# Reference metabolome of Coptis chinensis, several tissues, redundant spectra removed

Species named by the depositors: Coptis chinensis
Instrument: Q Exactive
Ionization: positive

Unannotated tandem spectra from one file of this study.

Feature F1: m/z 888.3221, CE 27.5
DOMINANT, 50-100%: 334.1073, 888.3224, 319.0839
MAJOR, 15-50%: 137.0598
MINOR, 4-15%: 318.0763, 290.0809, 304.0601, 320.0919

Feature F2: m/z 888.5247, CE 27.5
DOMINANT, 50-100%: 366.0975
MAJOR, 15-50%: 384.1078, 351.0733, 636.3164, 306.0758, 350.0663, 321.0996
MINOR, 4-15%: 322.0723, 888.5135
TRACE, 0-4%: 320.0915

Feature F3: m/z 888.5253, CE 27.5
DOMINANT, 50-100%: 366.0972, 384.1080
MAJOR, 15-50%: 351.0741, 636.3161, 306.0761, 321.0993
MINOR, 4-15%: 350.0655, 888.5145, 322.0705
TRACE, 0-4%: 336.0516, 320.0922

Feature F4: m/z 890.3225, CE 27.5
DOMINANT, 50-100%: 334.1072, 890.3245, 319.0838
MAJOR, 15-50%: 320.0910
MINOR, 4-15%: 318.0759, 336.1219, 290.0812, 304.0603, 335.1112
TRACE, 0-4%: 321.0970

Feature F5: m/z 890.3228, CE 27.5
DOMINANT, 50-100%: 334.1074, 890.3243, 319.0839
MAJOR, 15-50%: 320.0913
MINOR, 4-15%: 336.1225, 318.0761, 290.0813, 304.0607, 335.1113, 657.3257
TRACE, 0-4%: 321.0977

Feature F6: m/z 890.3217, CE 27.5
DOMINANT, 50-100%: 334.1071, 890.3224, 319.0837
MINOR, 4-15%: 318.0759, 290.0805, 304.0604, 336.1222
TRACE, 0-4%: 320.0896

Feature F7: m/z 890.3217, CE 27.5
DOMINANT, 50-100%: 334.1071, 890.3224, 319.0837
MINOR, 4-15%: 318.0759, 290.0805, 304.0604, 336.1222
TRACE, 0-4%: 320.0896

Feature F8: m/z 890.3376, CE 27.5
DOMINANT, 50-100%: 336.1227
MAJOR, 15-50%: 890.3332, 334.1071, 321.0991
MINOR, 4-15%: 320.0916, 319.0838, 292.0962, 306.0758, 335.1117

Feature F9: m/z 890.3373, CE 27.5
DOMINANT, 50-100%: 336.1229
MAJOR, 15-50%: 321.0995, 890.3365
MINOR, 4-15%: 320.0913, 292.0964
TRACE, 0-4%: 334.1075

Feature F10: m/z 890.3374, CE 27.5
DOMINANT, 50-100%: 336.1230
MAJOR, 15-50%: 890.3371, 320.0916, 321.0994
MINOR, 4-15%: 292.0966, 334.1077
TRACE, 0-4%: 514.1871, 335.1136

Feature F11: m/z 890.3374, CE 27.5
DOMINANT, 50-100%: 336.1230
MAJOR, 15-50%: 890.3371, 320.0916, 321.0994
MINOR, 4-15%: 292.0966, 334.1077
TRACE, 0-4%: 514.1871, 335.1136

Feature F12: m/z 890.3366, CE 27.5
DOMINANT, 50-100%: 336.1228
MAJOR, 15-50%: 890.3341, 321.0993, 320.0906
MINOR, 4-15%: 292.0964, 334.1074, 335.1107, 319.0826, 306.0760

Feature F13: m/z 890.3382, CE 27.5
DOMINANT, 50-100%: 336.1229
MAJOR, 15-50%: 890.3363, 321.0992, 320.0912
MINOR, 4-15%: 334.1067, 292.0969, 319.0839, 335.1109

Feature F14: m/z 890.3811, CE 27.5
DOMINANT, 50-100%: 167.0703
MAJOR, 15-50%: 389.1589, 320.0914, 249.1121, 385.1254, 183.0652, 336.1224, 334.1076, 193.0862, 209.0807, 419.1706
MINOR, 4-15%: 361.1648, 187.0756, 321.0980

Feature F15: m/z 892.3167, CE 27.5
DOMINANT, 50-100%: 320.0916
MINOR, 4-15%: 892.3164

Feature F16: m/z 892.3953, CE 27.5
DOMINANT, 50-100%: 167.0703
MAJOR, 15-50%: 389.1584, 320.0918, 387.1423, 193.0860
MINOR, 4-15%: 107.0496, 163.0390, 369.1347, 161.0594, 419.1689, 191.0701, 361.1654, 371.1484, 599.2485

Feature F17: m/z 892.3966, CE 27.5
DOMINANT, 50-100%: 320.0918, 167.0700
MINOR, 4-15%: 389.1581, 193.0861, 369.1336, 107.0496, 151.0753, 249.1119, 338.1388, 161.0604, 385.1668
TRACE, 0-4%: 173.0616, 191.0708, 405.1938

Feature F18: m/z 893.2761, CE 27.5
DOMINANT, 50-100%: 334.1073, 319.0839
MAJOR, 15-50%: 893.2733
MINOR, 4-15%: 318.0760, 290.0809, 304.0604
TRACE, 0-4%: 302.0804

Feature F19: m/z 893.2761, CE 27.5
DOMINANT, 50-100%: 334.1073, 319.0839
MAJOR, 15-50%: 893.2733
MINOR, 4-15%: 318.0760, 290.0809, 304.0604
TRACE, 0-4%: 302.0804

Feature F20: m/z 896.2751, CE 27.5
DOMINANT, 50-100%: 334.1072, 319.0839
MAJOR, 15-50%: 896.2753
MINOR, 4-15%: 318.0760, 290.0810, 304.0603

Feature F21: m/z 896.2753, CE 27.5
DOMINANT, 50-100%: 334.1073, 319.0839
MAJOR, 15-50%: 896.2747
MINOR, 4-15%: 318.0760, 290.0811, 304.0602
TRACE, 0-4%: 302.0820

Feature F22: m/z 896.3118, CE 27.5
DOMINANT, 50-100%: 334.1072, 319.0839, 896.3122
MINOR, 4-15%: 318.0760, 290.0811, 304.0603

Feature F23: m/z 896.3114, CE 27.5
DOMINANT, 50-100%: 334.1072, 896.3120, 319.0838
MINOR, 4-15%: 318.0759, 290.0809, 304.0607

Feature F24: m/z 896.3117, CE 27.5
DOMINANT, 50-100%: 334.1073, 896.3111, 319.0839
MINOR, 4-15%: 318.0759, 290.0809, 304.0605

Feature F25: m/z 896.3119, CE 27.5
DOMINANT, 50-100%: 334.1073, 896.3115, 319.0838
MINOR, 4-15%: 318.0760, 290.0810, 304.0604
TRACE, 0-4%: 302.0807

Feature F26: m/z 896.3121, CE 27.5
DOMINANT, 50-100%: 334.1072, 896.3100, 319.0839
MINOR, 4-15%: 318.0762, 290.0809, 304.0601

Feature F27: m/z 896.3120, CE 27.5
DOMINANT, 50-100%: 334.1073, 896.3122, 319.0840
MINOR, 4-15%: 318.0760, 290.0811, 304.0605
TRACE, 0-4%: 302.0816

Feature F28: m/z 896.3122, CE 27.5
DOMINANT, 50-100%: 320.0917
TRACE, 0-4%: 896.3076, 292.0969

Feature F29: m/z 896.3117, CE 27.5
DOMINANT, 50-100%: 334.1073, 896.3111, 319.0839
MINOR, 4-15%: 318.0759, 290.0809, 304.0605

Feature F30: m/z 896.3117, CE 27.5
DOMINANT, 50-100%: 320.0916, 334.1072
MAJOR, 15-50%: 896.3122, 319.0838
MINOR, 4-15%: 290.0811, 318.0747, 304.0607
TRACE, 0-4%: 292.0982

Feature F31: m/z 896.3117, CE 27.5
DOMINANT, 50-100%: 320.0916, 334.1072
MAJOR, 15-50%: 896.3122, 319.0838
MINOR, 4-15%: 290.0811, 318.0747, 304.0607
TRACE, 0-4%: 292.0982

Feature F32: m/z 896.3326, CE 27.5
DOMINANT, 50-100%: 334.1072
MAJOR, 15-50%: 319.0837, 896.3325
MINOR, 4-15%: 318.0758, 290.0807, 304.0606
TRACE, 0-4%: 336.1224

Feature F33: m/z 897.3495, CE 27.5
DOMINANT, 50-100%: 897.3527, 189.0522
MAJOR, 15-50%: 457.1829, 205.0474
MINOR, 4-15%: 471.2017, 219.0643
TRACE, 0-4%: 473.1819, 655.2401, 190.0606, 444.1759

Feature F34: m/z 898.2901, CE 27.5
DOMINANT, 50-100%: 334.1072, 319.0839, 898.2903
MAJOR, 15-50%: 336.1228, 320.0917
MINOR, 4-15%: 318.0758, 304.0600, 321.0992, 290.0806
TRACE, 0-4%: 335.1105, 292.0968

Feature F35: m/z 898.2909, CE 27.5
DOMINANT, 50-100%: 334.1073, 319.0839
MAJOR, 15-50%: 898.2913, 320.0914
MINOR, 4-15%: 318.0760, 336.1226, 290.0806, 304.0606

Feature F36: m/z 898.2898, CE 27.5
DOMINANT, 50-100%: 334.1072, 320.0914, 319.0837, 898.2939
MAJOR, 15-50%: 336.1224
MINOR, 4-15%: 318.0758, 290.0812, 335.1105, 304.0603, 321.0970, 292.0962

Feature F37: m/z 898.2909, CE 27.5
DOMINANT, 50-100%: 320.0915
MAJOR, 15-50%: 334.1071, 319.0838
MINOR, 4-15%: 336.1221, 318.0760
TRACE, 0-4%: 292.0958, 290.0806, 304.0602

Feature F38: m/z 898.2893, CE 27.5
DOMINANT, 50-100%: 334.1071, 320.0913, 319.0837, 898.2902
MAJOR, 15-50%: 336.1222
MINOR, 4-15%: 318.0758, 290.0806, 304.0602, 335.1106, 321.0967
TRACE, 0-4%: 292.0962

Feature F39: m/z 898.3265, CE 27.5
DOMINANT, 50-100%: 334.1073, 336.1228, 319.0837
MAJOR, 15-50%: 898.3286, 321.0992
MINOR, 4-15%: 318.0765, 320.0911, 290.0807, 304.0602, 335.1109, 292.0980

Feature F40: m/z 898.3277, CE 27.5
DOMINANT, 50-100%: 334.1073, 898.3276, 319.0839
MINOR, 4-15%: 318.0760, 290.0811, 304.0605

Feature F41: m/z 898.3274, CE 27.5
DOMINANT, 50-100%: 334.1071, 898.3271, 319.0837
MINOR, 4-15%: 318.0758, 304.0598, 290.0810
TRACE, 0-4%: 302.0807

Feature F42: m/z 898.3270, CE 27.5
DOMINANT, 50-100%: 334.1071, 898.3248, 319.0837
MAJOR, 15-50%: 336.1223
MINOR, 4-15%: 318.0760, 290.0806, 304.0600, 335.1106, 320.0883, 321.0986

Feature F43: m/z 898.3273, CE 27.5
DOMINANT, 50-100%: 334.1072, 319.0837
MAJOR, 15-50%: 898.3279
MINOR, 4-15%: 318.0763, 290.0812, 304.0604

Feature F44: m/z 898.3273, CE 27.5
DOMINANT, 50-100%: 334.1071, 319.0838
MAJOR, 15-50%: 898.3279
MINOR, 4-15%: 318.0753, 290.0811, 304.0605

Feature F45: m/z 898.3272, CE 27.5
DOMINANT, 50-100%: 334.1073, 319.0839, 898.3231
MINOR, 4-15%: 318.0759, 290.0810, 304.0602, 336.1221
TRACE, 0-4%: 320.0905

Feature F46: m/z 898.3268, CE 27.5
DOMINANT, 50-100%: 334.1071, 898.3262, 319.0837
MINOR, 4-15%: 318.0760, 290.0810, 304.0600, 320.0886, 335.1111, 336.1198

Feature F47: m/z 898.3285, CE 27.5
DOMINANT, 50-100%: 336.1227
MAJOR, 15-50%: 898.3265
MINOR, 4-15%: 320.0909, 321.0987, 334.1073
TRACE, 0-4%: 319.0833

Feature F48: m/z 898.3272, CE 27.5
DOMINANT, 50-100%: 334.1072, 898.3235, 319.0837
MAJOR, 15-50%: 336.1217, 335.1105
MINOR, 4-15%: 320.0887, 318.0760, 290.0812, 304.0606
TRACE, 0-4%: 321.0903, 302.0815

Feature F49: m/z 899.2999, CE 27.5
DOMINANT, 50-100%: 334.1071
MAJOR, 15-50%: 450.1546, 319.0838

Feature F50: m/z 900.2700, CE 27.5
DOMINANT, 50-100%: 334.1073, 319.0839
MAJOR, 15-50%: 900.2710
MINOR, 4-15%: 318.0761, 290.0810, 304.0604

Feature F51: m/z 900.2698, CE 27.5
DOMINANT, 50-100%: 334.1071, 900.2703
MAJOR, 15-50%: 319.0837
MINOR, 4-15%: 318.0762, 290.0816, 304.0596
TRACE, 0-4%: 386.1026

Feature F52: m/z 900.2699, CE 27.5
DOMINANT, 50-100%: 334.1072, 319.0839
MAJOR, 15-50%: 900.2724
MINOR, 4-15%: 318.0761, 290.0811, 304.0603

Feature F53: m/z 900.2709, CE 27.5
DOMINANT, 50-100%: 334.1073, 319.0839
MAJOR, 15-50%: 900.2719
MINOR, 4-15%: 318.0761, 290.0810, 304.0601
TRACE, 0-4%: 302.0809

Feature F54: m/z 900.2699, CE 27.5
DOMINANT, 50-100%: 334.1072, 319.0838
MAJOR, 15-50%: 900.2713
MINOR, 4-15%: 318.0757, 290.0812, 304.0603, 205.0495
TRACE, 0-4%: 302.0806

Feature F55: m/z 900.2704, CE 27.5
DOMINANT, 50-100%: 334.1073, 319.0839
MAJOR, 15-50%: 900.2715
MINOR, 4-15%: 318.0758, 290.0806, 304.0604

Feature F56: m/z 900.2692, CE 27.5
DOMINANT, 50-100%: 334.1070, 319.0836
MAJOR, 15-50%: 900.2700
MINOR, 4-15%: 318.0757, 290.0807, 304.0600

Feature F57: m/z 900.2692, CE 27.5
DOMINANT, 50-100%: 334.1071, 319.0838
MAJOR, 15-50%: 900.2720
MINOR, 4-15%: 318.0759, 290.0809, 304.0601
TRACE, 0-4%: 302.0808, 336.1228

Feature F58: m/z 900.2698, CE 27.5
DOMINANT, 50-100%: 334.1072, 319.0838
MAJOR, 15-50%: 900.2783
MINOR, 4-15%: 318.0757, 290.0809, 304.0603, 336.1228, 320.0909
TRACE, 0-4%: 302.0806

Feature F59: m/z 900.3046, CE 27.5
DOMINANT, 50-100%: 334.1071, 319.0837
MAJOR, 15-50%: 900.3136
MINOR, 4-15%: 318.0761, 290.0808, 304.0596, 336.1227

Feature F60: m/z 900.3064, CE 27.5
DOMINANT, 50-100%: 334.1071, 319.0838
MAJOR, 15-50%: 900.3068
MINOR, 4-15%: 318.0759, 336.1226, 290.0808, 304.0602

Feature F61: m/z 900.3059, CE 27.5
DOMINANT, 50-100%: 334.1070, 319.0836
MAJOR, 15-50%: 900.2935
MINOR, 4-15%: 318.0759, 290.0810, 304.0600
TRACE, 0-4%: 302.0807

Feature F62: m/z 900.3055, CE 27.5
DOMINANT, 50-100%: 334.1074, 319.0839
MAJOR, 15-50%: 900.3066
MINOR, 4-15%: 318.0761, 290.0810, 304.0608
TRACE, 0-4%: 302.0795

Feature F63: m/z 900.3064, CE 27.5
DOMINANT, 50-100%: 334.1071, 319.0838
MAJOR, 15-50%: 900.3068
MINOR, 4-15%: 318.0759, 336.1226, 290.0808, 304.0602

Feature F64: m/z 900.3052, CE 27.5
DOMINANT, 50-100%: 334.1072, 319.0839
MINOR, 4-15%: 318.0760, 290.0810, 304.0606, 336.1228
TRACE, 0-4%: 320.0910

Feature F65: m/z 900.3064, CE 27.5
DOMINANT, 50-100%: 334.1073, 319.0839
MAJOR, 15-50%: 900.3068, 320.0916
MINOR, 4-15%: 318.0763, 290.0813, 304.0607, 336.1225

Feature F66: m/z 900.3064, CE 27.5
DOMINANT, 50-100%: 334.1071, 319.0837
MAJOR, 15-50%: 900.3051
MINOR, 4-15%: 318.0760, 290.0808, 304.0602, 320.0887, 336.1212
TRACE, 0-4%: 335.1102

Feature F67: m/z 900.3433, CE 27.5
DOMINANT, 50-100%: 336.1229
MINOR, 4-15%: 320.0910, 900.3438, 321.0995, 334.1075

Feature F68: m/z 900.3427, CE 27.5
DOMINANT, 50-100%: 336.1227
MAJOR, 15-50%: 900.3334, 321.0992, 334.1071, 320.0908
MINOR, 4-15%: 319.0839, 292.0966, 335.1100, 294.1126

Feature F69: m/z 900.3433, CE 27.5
DOMINANT, 50-100%: 336.1229
MINOR, 4-15%: 320.0910, 900.3438, 321.0995, 334.1075

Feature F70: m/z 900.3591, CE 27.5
DOMINANT, 50-100%: 336.1228
MAJOR, 15-50%: 321.0995
MINOR, 4-15%: 320.0913, 292.0963
TRACE, 0-4%: 306.0760

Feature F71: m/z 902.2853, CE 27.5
DOMINANT, 50-100%: 320.0917
MINOR, 4-15%: 902.2857
TRACE, 0-4%: 334.1072, 292.0963

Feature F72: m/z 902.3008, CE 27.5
DOMINANT, 50-100%: 334.1071, 319.0837
MAJOR, 15-50%: 902.3015
MINOR, 4-15%: 318.0758, 304.0602, 290.0810
TRACE, 0-4%: 320.0902, 302.0812

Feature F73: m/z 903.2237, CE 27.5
DOMINANT, 50-100%: 655.1702, 903.2208, 625.1232
MAJOR, 15-50%: 639.1389, 640.1443
MINOR, 4-15%: 467.1004, 320.0911, 611.1429, 859.2213, 637.1618, 334.1076, 482.1251, 468.1063, 654.1605

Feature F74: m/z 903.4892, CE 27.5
DOMINANT, 50-100%: 903.4869, 533.2545
MAJOR, 15-50%: 593.2756
MINOR, 4-15%: 460.2249, 461.2342, 459.2181, 885.4762, 473.2346, 505.2253
TRACE, 0-4%: 447.2201, 535.2696, 487.2495, 176.0711, 592.2679

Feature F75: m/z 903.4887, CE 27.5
DOMINANT, 50-100%: 903.4893, 533.2543, 593.2739
MINOR, 4-15%: 461.2318, 459.2191
TRACE, 0-4%: 86.0415, 81.9130

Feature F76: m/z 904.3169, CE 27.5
DOMINANT, 50-100%: 320.0916
MINOR, 4-15%: 904.3166, 336.1227
TRACE, 0-4%: 292.0966

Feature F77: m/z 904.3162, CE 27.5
DOMINANT, 50-100%: 320.0916
MAJOR, 15-50%: 336.1227
MINOR, 4-15%: 904.3271
TRACE, 0-4%: 292.0965

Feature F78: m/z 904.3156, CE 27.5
DOMINANT, 50-100%: 320.0917
MINOR, 4-15%: 904.3162
TRACE, 0-4%: 292.0965

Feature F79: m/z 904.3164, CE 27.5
DOMINANT, 50-100%: 320.0913
MAJOR, 15-50%: 904.3123, 334.1065
MINOR, 4-15%: 319.0827, 336.1220, 335.1111, 318.0746, 322.1059
TRACE, 0-4%: 321.0983, 292.0967

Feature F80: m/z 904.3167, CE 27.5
DOMINANT, 50-100%: 320.0916
MINOR, 4-15%: 904.3170
TRACE, 0-4%: 292.0967

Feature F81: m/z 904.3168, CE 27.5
DOMINANT, 50-100%: 320.0916
MAJOR, 15-50%: 336.1229, 904.3162
MINOR, 4-15%: 292.0965, 321.0987

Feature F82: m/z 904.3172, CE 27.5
DOMINANT, 50-100%: 320.0915
MAJOR, 15-50%: 904.3167
MINOR, 4-15%: 336.1226, 334.1072, 319.0834, 292.0969

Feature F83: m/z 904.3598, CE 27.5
DOMINANT, 50-100%: 367.1541, 336.1360, 181.0860
MAJOR, 15-50%: 205.0862, 199.0755, 321.1123, 427.1762, 305.1165
MINOR, 4-15%: 190.0630, 304.1089, 166.0629, 334.1077, 335.1277, 175.0756

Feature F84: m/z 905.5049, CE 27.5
DOMINANT, 50-100%: 905.5045, 533.2554, 593.2761
MINOR, 4-15%: 461.2326, 460.2242, 459.2178, 535.2632, 534.2568, 473.2353, 505.2280
TRACE, 0-4%: 887.5007, 487.2495, 547.2695

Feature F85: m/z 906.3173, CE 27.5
DOMINANT, 50-100%: 320.0918
MAJOR, 15-50%: 906.3174
MINOR, 4-15%: 334.1072

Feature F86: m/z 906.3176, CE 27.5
DOMINANT, 50-100%: 320.0918
MAJOR, 15-50%: 906.3185
TRACE, 0-4%: 321.0947

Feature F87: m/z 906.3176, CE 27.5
DOMINANT, 50-100%: 320.0918
MAJOR, 15-50%: 906.3185
TRACE, 0-4%: 321.0947

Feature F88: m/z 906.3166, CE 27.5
DOMINANT, 50-100%: 320.0915
MAJOR, 15-50%: 906.3168
MINOR, 4-15%: 334.1073
TRACE, 0-4%: 292.0966

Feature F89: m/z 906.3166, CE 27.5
DOMINANT, 50-100%: 320.0915
MAJOR, 15-50%: 906.3168
MINOR, 4-15%: 334.1073
TRACE, 0-4%: 292.0966

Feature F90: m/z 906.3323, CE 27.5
DOMINANT, 50-100%: 334.1074, 906.3333, 319.0840
MINOR, 4-15%: 318.0763, 304.0602, 290.0809, 320.0921, 321.0945, 352.1542

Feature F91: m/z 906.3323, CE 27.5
DOMINANT, 50-100%: 334.1071, 906.3281, 319.0837
MINOR, 4-15%: 318.0755, 290.0805, 304.0604, 320.0902
